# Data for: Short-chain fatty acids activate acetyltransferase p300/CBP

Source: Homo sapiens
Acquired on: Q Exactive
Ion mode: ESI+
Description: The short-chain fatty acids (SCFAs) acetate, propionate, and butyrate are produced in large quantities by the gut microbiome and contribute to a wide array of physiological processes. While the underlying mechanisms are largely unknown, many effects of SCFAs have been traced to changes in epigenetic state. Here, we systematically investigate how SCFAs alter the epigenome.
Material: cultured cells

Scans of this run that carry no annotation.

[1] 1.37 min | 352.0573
very strong (>70%): m/z 223.013
strong (30-70%): m/z 205.986	301.041	334.035	335.029
medium (10-30%): m/z 104.993	120.004	174.015	189.025	249.016	277.028	295.022	307.034
weak (<10%): m/z 289.045

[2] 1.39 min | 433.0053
very strong (>70%): m/z 346.048
strong (30-70%): m/z 328.038	374.028	392.035
medium (10-30%): m/z 352.044	370.052
weak (<10%): m/z 60.003	92.043	104.993	329.036	340.038	356.013	375.020	421.685

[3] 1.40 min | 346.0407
very strong (>70%): m/z 235.007	346.039
strong (30-70%): m/z 104.993	191.017	245.027	253.018	289.017	301.017	312.052
medium (10-30%): m/z 227.017	235.990	302.048	328.028	330.062

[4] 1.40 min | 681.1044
very strong (>70%): m/z 374.038
medium (10-30%): m/z 352.051	375.042	392.034	552.061	554.073	663.086	681.096
weak (<10%): m/z 223.012	346.046	370.052	518.078	629.101	647.102

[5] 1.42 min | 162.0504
very strong (>70%): m/z 119.019
strong (30-70%): m/z 162.051
medium (10-30%): m/z 101.009	120.020	121.017	137.030
weak (<10%): m/z 60.082	101.061	102.010	103.007	119.979	138.031	139.028	160.134

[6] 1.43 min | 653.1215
very strong (>70%): m/z 346.039
medium (10-30%): m/z 347.043	364.049
weak (<10%): m/z 235.007	289.017	302.048	312.051	320.058	328.028	365.051

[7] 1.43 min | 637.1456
very strong (>70%): m/z 330.064	348.072
strong (30-70%): m/z 349.074
medium (10-30%): m/z 179.049	312.051	331.064	332.060	350.069
weak (<10%): m/z 201.031	215.049	245.043	290.082	308.092	313.051

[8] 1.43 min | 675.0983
very strong (>70%): m/z 368.022
strong (30-70%): m/z 386.031
medium (10-30%): m/z 369.024	529.024	546.047
weak (<10%): m/z 92.045	238.987	330.073	346.041	387.029	404.029	512.061	547.044	548.057

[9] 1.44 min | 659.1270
very strong (>70%): m/z 352.046
strong (30-70%): m/z 370.054
medium (10-30%): m/z 223.014	330.074	335.030	353.047	354.041	371.055	372.052
weak (<10%): m/z 295.021	301.041	331.076	334.035	530.074

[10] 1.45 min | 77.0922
very strong (>70%): m/z 59.069
strong (30-70%): m/z 77.092
medium (10-30%): m/z 58.996	61.066
weak (<10%): m/z 57.053	60.058

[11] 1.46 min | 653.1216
very strong (>70%): m/z 346.039
medium (10-30%): m/z 347.043	364.050
weak (<10%): m/z 235.007	289.017	302.048	312.051	320.059	328.028	348.035	365.051

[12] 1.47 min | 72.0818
very strong (>70%): m/z 72.082
medium (10-30%): m/z 55.055	57.058
weak (<10%): m/z 53.040	56.051	56.059	58.062	59.522
